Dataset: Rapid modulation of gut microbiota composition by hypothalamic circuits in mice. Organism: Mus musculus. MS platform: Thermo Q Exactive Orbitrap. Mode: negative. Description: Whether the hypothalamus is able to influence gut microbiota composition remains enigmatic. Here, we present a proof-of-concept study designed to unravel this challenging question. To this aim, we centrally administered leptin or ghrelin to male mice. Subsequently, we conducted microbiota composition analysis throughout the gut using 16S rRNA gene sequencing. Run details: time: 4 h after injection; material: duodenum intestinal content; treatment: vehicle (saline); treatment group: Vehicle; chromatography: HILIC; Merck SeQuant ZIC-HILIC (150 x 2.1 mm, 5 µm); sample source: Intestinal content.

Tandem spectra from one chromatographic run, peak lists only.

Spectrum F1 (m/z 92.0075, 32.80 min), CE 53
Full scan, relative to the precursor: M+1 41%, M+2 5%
53.796   882, 55.521   878
76.925   698, 85.570   999

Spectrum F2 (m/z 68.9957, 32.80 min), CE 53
55.858   999, 61.265   890

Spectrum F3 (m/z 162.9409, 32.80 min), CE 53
61.988   999, 148.868   30

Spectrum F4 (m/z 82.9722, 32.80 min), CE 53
52.611   776, 55.360   822
62.964   985, 80.731   999

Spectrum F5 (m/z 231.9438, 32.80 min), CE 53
61.988   999, 76.923   67
91.991   65, 99.927   152
114.954   70, 177.130   70

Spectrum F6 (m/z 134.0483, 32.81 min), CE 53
91.992   454, 107.038   408
119.351   238, 134.049   999

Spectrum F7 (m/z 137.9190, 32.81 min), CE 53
59.435   115, 61.610   118
61.988   999, 62.354   104
74.754   125, 82.026   125
89.775   114, 90.215   105
102.523   135

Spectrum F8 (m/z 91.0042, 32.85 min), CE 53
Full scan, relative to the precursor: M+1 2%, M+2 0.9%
53.750   846, 73.841   965
76.280   999

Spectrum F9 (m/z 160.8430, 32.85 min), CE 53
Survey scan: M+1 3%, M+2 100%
50.460   115, 50.777   170
52.529   117, 55.677   115
73.761   153, 86.528   146
91.992   312, 112.367   136
114.555   159, 160.843   999

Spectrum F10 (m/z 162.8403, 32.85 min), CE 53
61.988   999, 159.841   30
162.840   139

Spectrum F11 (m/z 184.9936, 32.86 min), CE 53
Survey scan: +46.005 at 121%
57.443   120, 59.814   129
67.203   164, 68.996   999
70.540   148, 73.666   181
91.992   175, 114.991   303
160.704   169

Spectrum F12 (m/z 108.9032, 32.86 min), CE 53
59.937   778, 66.179   745
68.717   749, 71.758   761
91.989   999

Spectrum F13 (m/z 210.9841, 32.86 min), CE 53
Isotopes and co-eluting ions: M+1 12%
68.996   962, 76.864   523
85.842   630, 87.340   526
91.989   999, 91.994   613
113.516   598, 138.514   705

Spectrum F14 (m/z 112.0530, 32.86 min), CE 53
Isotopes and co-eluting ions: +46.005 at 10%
60.248   398, 62.110   439
64.319   359, 68.996   551
69.966   458, 76.613   420
112.053   999

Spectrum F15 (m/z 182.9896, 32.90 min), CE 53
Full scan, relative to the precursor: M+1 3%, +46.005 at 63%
68.996   999, 112.987   261

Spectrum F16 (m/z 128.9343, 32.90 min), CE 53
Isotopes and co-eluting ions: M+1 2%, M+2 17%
51.508   82, 56.849   103
61.306   100, 84.944   999
91.991   118, 102.207   110
107.299   104

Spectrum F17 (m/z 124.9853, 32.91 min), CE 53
61.988   999, 86.092   35
91.989   47, 96.961   146

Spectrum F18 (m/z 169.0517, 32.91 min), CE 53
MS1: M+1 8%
53.892   454, 56.988   482
57.035   650, 75.889   523
81.943   514, 83.014   999
120.871   587

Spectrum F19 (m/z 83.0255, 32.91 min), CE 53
53.043   76, 53.709   82
62.843   82, 70.655   87
79.776   89, 83.026   999

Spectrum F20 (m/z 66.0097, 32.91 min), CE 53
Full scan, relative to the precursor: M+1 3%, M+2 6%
51.575   12, 51.615   12
52.670   13, 56.512   12
56.666   11, 60.129   13
62.330   11, 66.010   999

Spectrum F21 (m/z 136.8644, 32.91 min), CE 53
65.999   328, 67.036   163
79.958   185, 91.992   326
136.864   999

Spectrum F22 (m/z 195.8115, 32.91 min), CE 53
61.988   627, 91.039   410
91.992   669, 160.843   999

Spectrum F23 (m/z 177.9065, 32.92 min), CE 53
61.988   999, 88.066   174
91.992   281, 143.931   174

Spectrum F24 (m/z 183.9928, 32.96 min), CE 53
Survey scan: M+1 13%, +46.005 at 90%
68.996   999, 69.999   498
91.992   47, 112.987   69
113.990   232, 137.907   37

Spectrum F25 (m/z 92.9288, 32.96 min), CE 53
58.005   222, 65.015   912
65.999   329, 92.929   999

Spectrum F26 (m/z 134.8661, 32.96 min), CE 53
65.014   130, 75.946   53
88.963   60, 92.026   230
99.927   86, 134.867   999

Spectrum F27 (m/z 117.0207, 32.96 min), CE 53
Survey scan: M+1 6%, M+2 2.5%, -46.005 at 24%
73.030   999, 89.124   97
99.927   520, 117.021   251

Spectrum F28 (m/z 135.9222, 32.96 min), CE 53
52.333   53, 55.523   51
59.125   55, 61.988   999
67.713   50, 91.990   103
109.364   61

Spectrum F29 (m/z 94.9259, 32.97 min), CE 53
50.805   302, 52.965   283
55.180   336, 63.751   402
83.654   374, 85.653   330
91.992   719, 94.926   999
